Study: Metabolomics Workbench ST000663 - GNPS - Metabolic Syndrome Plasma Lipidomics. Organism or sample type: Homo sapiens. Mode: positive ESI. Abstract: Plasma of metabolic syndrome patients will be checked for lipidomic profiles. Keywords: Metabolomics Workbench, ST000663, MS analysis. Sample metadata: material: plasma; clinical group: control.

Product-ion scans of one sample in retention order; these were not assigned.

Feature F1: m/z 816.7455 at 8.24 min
mz <- c(814.073, 798.690, 185.076, 184.074, 125.000)
intensity <- c(8, 12, 28, 100, 4)

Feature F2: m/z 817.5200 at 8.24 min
mz <- c(186.078, 185.077, 184.073, 124.999)
intensity <- c(4, 19, 100, 4)

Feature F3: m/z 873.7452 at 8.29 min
mz <- c(873.749, 815.698, 184.073)
intensity <- c(13, 100, 17)

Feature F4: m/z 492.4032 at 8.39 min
mz <- c(475.296, 419.246, 419.219, 411.101, 363.174, 307.120, 251.047, 102.128, 88.112)
intensity <- c(80, 3, 17, 13, 49, 11, 23, 100, 3)

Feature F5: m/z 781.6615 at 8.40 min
mz <- c(781.667, 764.667, 764.629, 746.606, 722.490, 722.462, 721.487, 598.484, 184.074, 59.063)
intensity <- c(100, 10, 2, 3, 1, 2, 4, 12, 1, 6)

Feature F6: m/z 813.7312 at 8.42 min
mz <- c(795.689, 651.647, 633.637, 632.633, 615.625, 265.272, 264.269, 184.074)
intensity <- c(100, 6, 40, 7, 11, 9, 15, 4)

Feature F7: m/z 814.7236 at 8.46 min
mz <- c(796.690, 652.654, 634.640, 633.642, 616.630, 614.620, 265.272, 264.267, 185.076, 184.074)
intensity <- c(100, 7, 31, 13, 8, 5, 12, 12, 4, 39)

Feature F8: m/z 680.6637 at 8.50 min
mz <- c(680.664, 670.612, 663.448, 662.638, 607.392, 604.604, 551.325, 495.261, 369.344, 59.063)
intensity <- c(100, 2, 29, 2, 8, 3, 6, 4, 1, 15)

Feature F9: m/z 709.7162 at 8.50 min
mz <- c(709.716, 668.234, 632.629, 622.615, 604.603, 604.569, 586.572, 282.286, 264.270, 88.113)
intensity <- c(100, 3, 3, 10, 25, 2, 5, 2, 8, 33)

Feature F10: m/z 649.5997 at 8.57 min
mz <- c(631.620, 630.620, 613.611, 265.271, 264.268, 263.255, 262.253)
intensity <- c(100, 7, 13, 9, 12, 13, 18)

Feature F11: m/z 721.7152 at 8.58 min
mz <- c(661.508, 648.629, 643.542, 630.621, 622.608, 604.601, 580.541, 313.146, 236.234, 59.063)
intensity <- c(16, 18, 15, 65, 55, 100, 47, 14, 14, 20)

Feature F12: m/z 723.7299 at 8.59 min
mz <- c(723.728, 706.502, 688.625, 632.621, 618.599, 606.611, 370.357, 369.353, 102.129, 88.115)
intensity <- c(100, 14, 7, 7, 12, 10, 42, 48, 19, 10)

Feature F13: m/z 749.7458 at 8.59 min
mz <- c(749.743, 662.664, 650.631, 649.622, 632.625, 630.618, 432.348, 264.261, 102.128, 88.114)
intensity <- c(100, 7, 8, 8, 23, 11, 6, 6, 48, 7)

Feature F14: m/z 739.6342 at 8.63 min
mz <- c(739.628, 722.457, 703.543, 636.614, 618.608, 370.359, 369.357, 369.341, 282.278, 59.062)
intensity <- c(100, 9, 3, 4, 4, 15, 15, 6, 19, 6)

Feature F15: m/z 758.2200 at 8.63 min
mz <- c(758.219, 503.107, 429.089, 415.034, 355.070, 341.018, 326.967, 299.063, 281.051, 221.084)
intensity <- c(100, 14, 9, 5, 6, 7, 2, 4, 16, 3)

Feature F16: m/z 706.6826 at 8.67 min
mz <- c(706.680, 671.556, 630.622, 547.463, 461.362, 409.331, 385.345, 339.288, 333.269, 59.063)
intensity <- c(100, 4, 8, 3, 2, 2, 4, 3, 2, 14)

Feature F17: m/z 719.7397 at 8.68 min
mz <- c(719.737, 701.571, 701.539, 659.611, 651.629, 632.629, 370.358, 358.964, 184.074, 88.113)
intensity <- c(100, 34, 19, 14, 42, 36, 14, 14, 15, 63)

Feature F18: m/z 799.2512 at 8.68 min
mz <- c(799.256, 408.306, 392.285, 391.283, 279.157, 184.070, 167.035, 149.022, 59.063)
intensity <- c(81, 13, 10, 100, 8, 10, 5, 27, 14)

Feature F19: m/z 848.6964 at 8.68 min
mz <- c(848.699, 813.498, 788.578, 786.594, 761.588, 744.574, 741.337, 723.330, 271.123, 184.071)
intensity <- c(100, 6, 6, 3, 6, 9, 3, 14, 3, 10)

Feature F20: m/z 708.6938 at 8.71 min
mz <- c(708.690, 691.530, 691.482, 667.222, 645.627, 593.560, 386.356, 385.346, 88.113, 59.062)
intensity <- c(100, 8, 22, 9, 8, 5, 4, 7, 4, 15)

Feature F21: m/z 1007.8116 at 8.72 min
mz <- c(1007.806, 990.800, 990.758, 947.683, 920.691, 906.725, 611.541, 611.521, 371.234, 282.281)
intensity <- c(100, 51, 12, 9, 22, 94, 23, 7, 7, 68)

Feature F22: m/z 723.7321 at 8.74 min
mz <- c(723.729, 706.501, 636.626, 618.617, 600.614, 370.354, 369.350, 264.269, 250.259, 88.113)
intensity <- c(100, 4, 8, 19, 1, 4, 3, 4, 1, 37)

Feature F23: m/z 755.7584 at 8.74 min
mz <- c(755.753, 668.668, 668.626, 658.528, 620.505, 454.367, 365.141, 365.122, 119.025, 88.115)
intensity <- c(100, 28, 51, 20, 19, 29, 31, 25, 20, 46)

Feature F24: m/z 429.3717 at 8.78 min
mz <- c(429.369, 309.055, 205.125, 191.104, 177.087, 175.107, 165.088, 163.115)
intensity <- c(100, 8, 11, 14, 6, 4, 9, 4)

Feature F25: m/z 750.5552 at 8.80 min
mz <- c(750.557, 343.150, 323.134, 163.076, 88.114)
intensity <- c(100, 2, 1, 2, 10)

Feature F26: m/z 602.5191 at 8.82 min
mz <- c(602.514, 585.314, 88.115)
intensity <- c(100, 5, 53)

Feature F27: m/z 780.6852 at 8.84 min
mz <- c(780.677, 763.620, 745.626, 721.477, 633.518, 597.477, 493.346, 479.372, 184.073, 102.129)
intensity <- c(100, 6, 15, 17, 7, 9, 6, 6, 7, 20)

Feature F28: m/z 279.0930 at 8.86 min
mz <- c(279.096, 237.073, 219.059, 219.021, 201.044, 177.010, 159.034, 158.997, 149.025, 98.977)
intensity <- c(74, 7, 15, 13, 32, 15, 31, 69, 33, 100)

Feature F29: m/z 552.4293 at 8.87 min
mz <- c(552.423, 472.403, 472.374, 460.372, 360.284, 336.248, 293.226, 283.202, 191.139, 119.088)
intensity <- c(76, 16, 100, 27, 19, 45, 17, 31, 14, 11)

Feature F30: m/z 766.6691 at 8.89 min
mz <- c(766.665, 749.514, 707.494, 581.558, 581.531, 577.507, 493.387, 184.074, 102.127, 88.114)
intensity <- c(100, 5, 3, 6, 5, 3, 3, 9, 3, 21)

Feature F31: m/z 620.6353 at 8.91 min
mz <- c(620.627, 602.626, 533.347, 525.208, 523.437, 354.369, 284.299, 266.283, 230.246, 228.264)
intensity <- c(100, 59, 12, 9, 8, 8, 11, 28, 44, 9)

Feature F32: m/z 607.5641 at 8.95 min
mz <- c(607.558, 510.398, 217.101, 217.024)
intensity <- c(100, 3, 11, 7)

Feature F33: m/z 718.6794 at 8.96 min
mz <- c(718.685, 701.498, 650.651, 650.632, 632.660, 632.630, 282.282, 264.268, 184.077, 69.047)
intensity <- c(22, 8, 19, 9, 26, 100, 12, 38, 10, 5)

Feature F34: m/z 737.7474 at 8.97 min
mz <- c(737.748, 650.642, 632.631, 614.617, 264.267, 88.113)
intensity <- c(100, 10, 28, 2, 6, 39)

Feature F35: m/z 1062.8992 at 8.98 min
mz <- c(1062.896, 1045.835, 672.626, 413.265)
intensity <- c(52, 8, 100, 12)

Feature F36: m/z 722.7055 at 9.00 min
mz <- c(722.702, 705.594, 705.501, 705.475, 704.671, 635.652, 369.346, 184.075, 88.115, 59.063)
intensity <- c(38, 14, 100, 47, 11, 17, 19, 14, 19, 12)

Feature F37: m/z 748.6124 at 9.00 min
mz <- c(748.611, 746.190, 730.591, 688.626, 640.565, 450.360, 432.391, 432.353, 385.278, 184.074)
intensity <- c(100, 2, 2, 2, 2, 7, 2, 16, 3, 2)

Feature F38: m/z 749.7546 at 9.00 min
mz <- c(689.598, 650.645, 632.633, 614.625, 451.357, 450.366, 433.353, 432.347, 264.269, 252.267)
intensity <- c(5, 27, 100, 7, 5, 7, 14, 8, 24, 5)

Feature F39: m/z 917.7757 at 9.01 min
mz <- c(899.774, 882.746, 882.593, 864.570, 840.511, 840.490, 830.703, 815.404, 672.629, 626.463)
intensity <- c(17, 20, 15, 15, 15, 37, 100, 26, 23, 25)

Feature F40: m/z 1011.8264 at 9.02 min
mz <- c(994.822, 951.513, 726.541, 615.575, 589.558, 587.536, 585.663, 310.310, 308.293, 282.279)
intensity <- c(100, 6, 10, 7, 7, 36, 4, 55, 7, 12)

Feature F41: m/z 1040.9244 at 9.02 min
mz <- c(731.489, 650.641, 632.630, 614.619, 264.267)
intensity <- c(4, 47, 100, 9, 7)

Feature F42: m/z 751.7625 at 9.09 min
mz <- c(751.763, 710.382, 664.660, 652.659, 646.650, 634.647, 628.639, 433.352, 278.284, 88.113)
intensity <- c(100, 13, 8, 5, 22, 3, 2, 1, 4, 35)

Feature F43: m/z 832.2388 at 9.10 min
mz <- c(832.237, 577.116, 503.109, 429.087, 415.038, 355.071, 341.017, 281.051, 267.001, 221.083)
intensity <- c(100, 2, 5, 3, 3, 24, 3, 6, 1, 3)

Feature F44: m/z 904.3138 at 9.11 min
mz <- c(895.599, 885.678, 868.699, 844.621, 816.702, 815.728, 578.508, 576.519, 184.073, 88.114)
intensity <- c(29, 25, 100, 49, 24, 28, 23, 31, 42, 40)

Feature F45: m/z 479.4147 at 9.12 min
mz <- c(89.116, 88.113)
intensity <- c(23, 100)

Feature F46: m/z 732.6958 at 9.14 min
mz <- c(732.699, 715.590, 697.592, 674.680, 674.620, 646.651, 370.350, 187.145, 184.073, 88.112)
intensity <- c(100, 5, 4, 4, 7, 6, 13, 4, 18, 18)

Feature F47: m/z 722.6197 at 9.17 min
mz <- c(722.625, 705.486, 671.554, 575.499, 522.524, 449.363, 425.356, 423.345, 369.349, 59.064)
intensity <- c(100, 16, 11, 11, 14, 12, 13, 12, 77, 23)

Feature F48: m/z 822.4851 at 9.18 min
mz <- c(822.492, 805.520, 805.472, 804.721, 762.624, 599.505, 599.488, 525.402, 525.386, 59.061)
intensity <- c(50, 29, 93, 6, 26, 100, 33, 9, 67, 18)

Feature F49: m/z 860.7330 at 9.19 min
mz <- c(860.730, 843.700, 843.663, 800.430, 615.490, 589.474, 587.477, 563.460, 561.440, 184.072)
intensity <- c(100, 17, 14, 13, 13, 9, 10, 11, 19, 13)

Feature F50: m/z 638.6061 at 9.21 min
mz <- c(638.603, 621.572, 621.309, 603.540, 565.445, 509.175, 384.328, 383.339, 339.294, 307.263)
intensity <- c(100, 13, 36, 20, 10, 9, 7, 7, 8, 58)

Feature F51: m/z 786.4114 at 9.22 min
mz <- c(786.412, 784.067, 784.042, 769.626, 691.170, 599.514, 491.413, 489.408, 185.073, 184.072)
intensity <- c(100, 2, 3, 6, 2, 6, 7, 2, 2, 52)

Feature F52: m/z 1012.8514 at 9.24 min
mz <- c(1012.844, 960.739, 446.369, 445.370, 430.374, 429.371, 417.370, 184.073, 88.113)
intensity <- c(100, 3, 3, 21, 7, 53, 2, 2, 4)

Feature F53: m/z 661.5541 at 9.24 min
mz <- c(661.547, 601.266, 369.346, 279.299, 278.290, 278.278)
intensity <- c(100, 2, 25, 6, 1, 3)

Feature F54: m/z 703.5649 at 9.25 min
mz <- c(703.560, 686.555, 685.555, 615.477, 614.465, 563.451, 370.356, 335.220, 317.206, 184.073)
intensity <- c(100, 4, 14, 19, 2, 2, 2, 6, 3, 5)

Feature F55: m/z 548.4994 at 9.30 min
mz <- c(548.507, 531.401, 475.414, 468.384, 451.356, 419.350, 167.070, 149.060, 107.061, 107.049)
intensity <- c(61, 53, 100, 16, 5, 56, 14, 45, 6, 7)

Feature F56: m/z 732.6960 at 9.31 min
mz <- c(732.701, 730.342, 697.605, 697.460, 672.591, 369.357, 225.142, 185.132, 184.074, 88.113)
intensity <- c(100, 3, 2, 2, 10, 9, 1, 2, 9, 15)

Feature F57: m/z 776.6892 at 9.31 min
mz <- c(759.547, 758.596, 758.548, 716.460, 577.520, 551.493, 478.385, 371.091, 184.073, 88.113)
intensity <- c(13, 72, 21, 100, 22, 14, 10, 12, 24, 73)

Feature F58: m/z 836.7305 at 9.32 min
mz <- c(836.740, 819.704, 776.643, 716.452, 597.473, 563.481, 563.463, 549.484, 537.452, 491.417)
intensity <- c(100, 18, 41, 25, 12, 13, 30, 37, 44, 11)

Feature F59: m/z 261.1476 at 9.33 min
mz <- c(201.058, 160.046, 160.000, 159.001, 141.007, 140.003, 99.987, 99.977, 98.976, 56.968)
intensity <- c(16, 10, 19, 29, 18, 23, 4, 11, 100, 6)

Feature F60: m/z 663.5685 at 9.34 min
mz <- c(663.568, 607.393, 576.422, 551.330, 495.266, 495.253, 383.330, 383.131, 369.343, 295.229)
intensity <- c(65, 39, 12, 26, 22, 5, 100, 4, 4, 5)

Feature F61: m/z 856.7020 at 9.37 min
mz <- c(856.707, 838.625, 791.573, 791.548, 773.536, 761.507, 599.495, 547.462, 545.453, 184.073)
intensity <- c(100, 4, 6, 20, 17, 17, 5, 4, 18, 6)

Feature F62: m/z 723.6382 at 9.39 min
mz <- c(723.636, 706.616, 706.479, 688.646, 663.500, 663.470, 660.667, 579.541, 88.113, 59.063)
intensity <- c(100, 2, 3, 6, 1, 3, 4, 8, 6, 12)

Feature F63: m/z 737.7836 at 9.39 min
mz <- c(720.585, 702.584, 619.502, 578.526, 577.515, 550.490, 464.382, 463.379, 438.363, 432.280)
intensity <- c(15, 28, 16, 100, 25, 14, 26, 22, 22, 11)

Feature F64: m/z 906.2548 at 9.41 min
mz <- c(906.253, 889.243, 503.112, 429.087, 400.984, 355.071, 341.018, 295.105, 281.050, 221.084)
intensity <- c(100, 2, 2, 18, 2, 12, 5, 1, 3, 3)

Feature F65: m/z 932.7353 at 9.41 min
mz <- c(932.736, 929.724, 915.689, 633.498, 631.481, 625.518, 623.510, 621.498, 621.481, 613.478)
intensity <- c(100, 9, 13, 4, 4, 4, 20, 21, 12, 8)

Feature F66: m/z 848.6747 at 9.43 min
mz <- c(625.515, 527.413, 520.505, 371.126, 370.123, 369.122, 297.098, 295.105, 222.084, 221.085)
intensity <- c(30, 58, 36, 43, 31, 45, 35, 66, 32, 100)

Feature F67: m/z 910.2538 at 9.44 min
mz <- c(910.248, 892.717, 822.708, 624.497, 602.514, 600.506, 599.495, 598.486, 597.494, 588.452)
intensity <- c(88, 61, 9, 10, 35, 84, 56, 100, 57, 14)

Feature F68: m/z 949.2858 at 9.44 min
mz <- c(949.273, 59.064)
intensity <- c(100, 6)

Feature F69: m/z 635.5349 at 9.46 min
mz <- c(635.538, 618.426, 617.486, 267.196)
intensity <- c(100, 8, 18, 5)

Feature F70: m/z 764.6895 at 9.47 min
mz <- c(764.684, 605.541, 579.534, 577.508, 575.505, 551.491, 467.395, 464.392, 184.074, 102.129)
intensity <- c(100, 2, 14, 2, 2, 2, 2, 2, 2, 32)

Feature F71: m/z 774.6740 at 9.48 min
mz <- c(756.731, 756.593, 756.553, 518.490, 502.496, 492.491, 492.459, 262.282, 184.073, 88.113)
intensity <- c(20, 8, 100, 62, 7, 11, 11, 6, 64, 40)

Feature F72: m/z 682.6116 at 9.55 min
mz <- c(665.486, 665.458, 647.573, 609.388, 371.356, 370.354, 369.365, 369.348, 367.336, 296.229)
intensity <- c(15, 31, 22, 14, 27, 19, 19, 41, 100, 14)

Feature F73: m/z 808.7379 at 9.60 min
mz <- c(791.660, 749.503, 579.518, 577.518, 549.495, 523.479, 521.450, 495.444, 184.072, 88.112)
intensity <- c(21, 34, 19, 100, 46, 30, 20, 21, 94, 35)

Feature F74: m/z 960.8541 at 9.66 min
mz <- c(960.853, 943.814, 943.743, 649.520, 647.508, 625.524, 623.506, 615.505, 613.488, 88.113)
intensity <- c(60, 6, 24, 100, 6, 7, 6, 10, 9, 9)

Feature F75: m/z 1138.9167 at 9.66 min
mz <- c(1138.917, 1121.865, 1078.776, 722.561, 705.543, 705.517, 557.388, 429.359, 423.276, 417.363)
intensity <- c(100, 2, 2, 2, 11, 15, 8, 3, 4, 3)

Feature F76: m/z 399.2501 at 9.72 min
mz <- c(356.982, 338.963, 299.163, 256.981)
intensity <- c(6, 100, 46, 71)

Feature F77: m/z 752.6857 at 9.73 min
mz <- c(752.682, 577.523, 549.479, 535.459, 507.438, 493.422, 481.424, 479.405, 453.391, 88.113)
intensity <- c(100, 9, 7, 5, 11, 10, 8, 12, 11, 15)

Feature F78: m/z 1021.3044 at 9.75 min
mz <- c(1021.299, 1002.878, 960.745, 591.526, 262.254, 173.151, 102.131, 88.110, 59.060)
intensity <- c(100, 2, 2, 5, 1, 6, 4, 2, 2)

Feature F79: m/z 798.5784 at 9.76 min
mz <- c(798.586, 391.285, 279.157, 261.150, 167.033, 149.023, 113.133)
intensity <- c(16, 100, 11, 5, 6, 16, 4)

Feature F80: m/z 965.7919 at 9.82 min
mz <- c(965.783, 878.712, 847.692, 653.542, 487.412, 445.365, 430.378, 429.371)
intensity <- c(95, 4, 3, 5, 3, 14, 5, 100)

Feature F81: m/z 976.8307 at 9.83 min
mz <- c(976.822, 959.748, 959.713, 958.715, 941.776, 923.530, 918.693, 891.708, 655.470, 102.127)
intensity <- c(100, 4, 12, 4, 10, 5, 5, 5, 7, 19)

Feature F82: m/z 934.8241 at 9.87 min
mz <- c(917.725, 917.682, 874.656, 874.594, 849.682, 575.508, 548.475, 527.301, 88.112, 59.062)
intensity <- c(54, 18, 100, 13, 15, 9, 6, 6, 20, 13)

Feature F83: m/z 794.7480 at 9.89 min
mz <- c(577.509, 576.505, 549.479, 548.475, 521.448, 520.443, 497.445, 496.443, 495.437, 494.429)
intensity <- c(100, 67, 75, 56, 79, 66, 83, 89, 79, 45)

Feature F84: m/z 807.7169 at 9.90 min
mz <- c(807.711, 607.538, 577.510, 549.472, 547.465, 525.437, 521.456, 497.460, 184.070, 59.062)
intensity <- c(100, 3, 5, 7, 3, 4, 3, 2, 9, 3)

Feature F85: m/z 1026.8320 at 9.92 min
mz <- c(1026.830, 1009.731, 966.726, 770.646, 446.373, 445.365, 430.377, 429.372, 184.074, 88.115)
intensity <- c(100, 3, 10, 5, 6, 18, 13, 97, 11, 6)

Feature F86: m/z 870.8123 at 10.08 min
mz <- c(853.723, 835.714, 601.516, 599.500, 597.486, 575.500, 573.485, 571.470, 337.274, 261.221)
intensity <- c(82, 14, 24, 79, 72, 85, 100, 36, 9, 12)

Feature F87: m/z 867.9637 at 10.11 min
mz <- c(606.560, 580.534, 580.516, 579.537, 579.520, 578.516, 552.494, 550.537, 89.117, 88.112)
intensity <- c(15, 28, 15, 30, 47, 56, 18, 28, 42, 100)

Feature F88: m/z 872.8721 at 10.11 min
mz <- c(855.732, 601.510, 600.504, 599.495, 598.490, 577.509, 576.506, 575.496, 574.490, 573.483)
intensity <- c(100, 30, 23, 75, 55, 98, 89, 98, 62, 32)

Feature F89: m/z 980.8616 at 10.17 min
mz <- c(980.860, 977.705, 963.727, 945.811, 655.494, 445.369, 430.382, 291.233, 102.129, 60.083)
intensity <- c(100, 1, 23, 1, 3, 1, 2, 2, 31, 1)

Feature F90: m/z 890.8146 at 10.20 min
mz <- c(890.807, 873.747, 617.514, 603.531, 591.499, 587.505, 579.534, 577.516, 575.502, 88.113)
intensity <- c(100, 6, 2, 12, 2, 2, 6, 31, 6, 23)

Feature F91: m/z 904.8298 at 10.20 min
mz <- c(904.825, 887.741, 887.689, 603.532, 577.523, 575.502, 102.129, 88.113)
intensity <- c(100, 1, 4, 2, 2, 2, 36, 1)

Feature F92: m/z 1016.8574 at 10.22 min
mz <- c(1016.863, 999.680, 998.664, 956.757, 956.718, 846.754, 625.542, 602.506, 573.496, 88.114)
intensity <- c(100, 4, 2, 3, 16, 3, 1, 1, 2, 13)

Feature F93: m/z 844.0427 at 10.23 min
mz <- c(826.829, 826.805, 826.782, 756.543, 586.557, 546.572, 544.537, 252.267, 184.077)
intensity <- c(89, 53, 35, 26, 17, 9, 100, 27, 7)

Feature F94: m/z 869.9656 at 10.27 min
mz <- c(852.843, 810.589, 782.599, 782.569, 782.548, 572.588, 570.566, 509.465, 184.081, 184.070)
intensity <- c(11, 11, 16, 100, 36, 40, 13, 13, 14, 18)

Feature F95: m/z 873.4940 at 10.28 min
mz <- c(856.746, 855.743, 601.517, 600.507, 599.502, 577.517, 576.506, 575.501, 574.490, 573.487)
intensity <- c(12, 22, 16, 18, 69, 15, 26, 100, 6, 22)

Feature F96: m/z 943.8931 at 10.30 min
mz <- c(940.820, 632.565, 89.116, 88.113)
intensity <- c(3, 5, 9, 100)

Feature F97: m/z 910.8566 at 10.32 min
mz <- c(893.751, 892.843, 625.518, 623.504, 613.517, 612.606, 611.502, 589.519, 563.501, 287.237)
intensity <- c(32, 43, 12, 22, 20, 7, 17, 100, 11, 8)

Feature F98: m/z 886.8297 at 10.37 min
mz <- c(869.757, 851.741, 613.518, 603.533, 601.517, 599.502, 591.533, 589.517, 587.502, 263.237)
intensity <- c(34, 5, 4, 4, 51, 49, 9, 100, 55, 3)

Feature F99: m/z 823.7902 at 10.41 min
mz <- c(606.556, 578.522, 577.519, 552.505, 551.504, 550.491, 549.487, 524.475, 523.471, 522.460)
intensity <- c(4, 66, 28, 17, 8, 100, 50, 76, 44, 4)

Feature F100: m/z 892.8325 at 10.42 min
mz <- c(892.826, 875.731, 857.718, 845.676, 827.671, 636.641, 605.549, 577.510, 575.504, 88.113)
intensity <- c(100, 2, 11, 3, 6, 2, 7, 8, 2, 24)

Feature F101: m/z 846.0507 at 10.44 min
mz <- c(828.688, 758.591, 758.563, 713.357, 600.607, 573.487, 546.562, 369.355, 243.231, 184.071)
intensity <- c(20, 16, 100, 9, 9, 25, 62, 27, 14, 13)

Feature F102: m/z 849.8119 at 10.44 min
mz <- c(604.536, 603.530, 578.521, 577.518, 576.505, 575.503, 552.505, 551.503, 550.491, 549.486)
intensity <- c(16, 7, 27, 12, 100, 51, 47, 28, 45, 26)

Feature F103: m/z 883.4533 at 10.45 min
mz <- c(874.769, 857.756, 839.744, 603.530, 601.518, 577.516, 575.500, 339.293, 313.276, 265.253)
intensity <- c(15, 17, 10, 45, 100, 95, 98, 16, 10, 17)

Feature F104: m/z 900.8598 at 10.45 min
mz <- c(883.771, 865.761, 627.531, 603.530, 601.515, 599.501, 575.502, 339.289, 265.252, 263.236)
intensity <- c(37, 5, 6, 73, 100, 6, 5, 6, 5, 5)

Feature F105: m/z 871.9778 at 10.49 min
mz <- c(854.817, 784.612, 784.579, 783.575, 600.616, 574.587, 572.573, 252.266, 250.258, 184.068)
intensity <- c(42, 46, 100, 31, 7, 72, 82, 35, 11, 16)

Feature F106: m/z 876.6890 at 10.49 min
mz <- c(859.763, 605.540, 603.525, 602.521, 601.517, 579.524, 578.521, 577.511, 576.506, 575.503)
intensity <- c(17, 8, 89, 87, 27, 70, 78, 100, 85, 30)

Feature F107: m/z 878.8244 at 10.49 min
mz <- c(605.529, 604.529, 603.523, 602.519, 581.531, 580.526, 579.521, 578.513, 577.509, 576.508)
intensity <- c(47, 71, 62, 28, 33, 58, 100, 80, 60, 26)

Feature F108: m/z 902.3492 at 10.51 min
mz <- c(884.778, 628.537, 605.542, 604.537, 603.534, 602.522, 601.519, 600.506, 599.502, 578.521)
intensity <- c(21, 8, 3, 68, 36, 100, 50, 13, 6, 5)

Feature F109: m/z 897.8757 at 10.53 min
mz <- c(897.863, 810.588, 600.646, 600.609, 600.504, 599.493, 598.599, 577.519, 576.535, 563.506)
intensity <- c(100, 43, 8, 57, 12, 28, 37, 8, 12, 12)

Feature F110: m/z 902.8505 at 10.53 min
mz <- c(885.778, 629.539, 605.540, 604.537, 603.525, 602.520, 601.513, 600.506, 579.525, 578.520)
intensity <- c(40, 17, 65, 61, 100, 80, 41, 18, 13, 13)

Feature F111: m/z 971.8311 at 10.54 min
mz <- c(864.549, 89.117, 88.113)
intensity <- c(5, 9, 100)

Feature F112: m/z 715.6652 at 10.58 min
mz <- c(370.356, 369.352)
intensity <- c(100, 84)

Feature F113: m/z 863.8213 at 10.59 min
mz <- c(604.535, 590.519, 589.513, 578.521, 576.505, 575.500, 566.521, 565.515, 564.504, 563.502)
intensity <- c(31, 75, 35, 44, 38, 24, 33, 26, 100, 62)

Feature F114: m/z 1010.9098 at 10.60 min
mz <- c(1010.912, 993.699, 975.705, 876.791, 867.714, 623.430, 603.539, 577.510, 370.362, 102.128)
intensity <- c(100, 2, 2, 28, 3, 2, 5, 10, 3, 53)

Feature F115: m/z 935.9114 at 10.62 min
mz <- c(103.132, 102.129)
intensity <- c(12, 100)

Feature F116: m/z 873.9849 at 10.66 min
mz <- c(856.839, 856.735, 786.595, 600.501, 576.596, 576.527, 576.507, 575.500, 574.590, 574.491)
intensity <- c(64, 57, 67, 55, 24, 23, 57, 41, 100, 23)

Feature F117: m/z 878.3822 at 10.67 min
mz <- c(860.773, 605.541, 604.536, 603.533, 580.534, 579.526, 578.521, 577.518, 576.503, 575.502)
intensity <- c(3, 3, 67, 29, 5, 7, 100, 51, 6, 3)

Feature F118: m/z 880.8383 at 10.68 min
mz <- c(607.546, 606.542, 605.540, 604.538, 603.536, 581.529, 580.526, 579.523, 578.524, 577.516)
intensity <- c(39, 64, 36, 25, 7, 64, 100, 86, 45, 14)
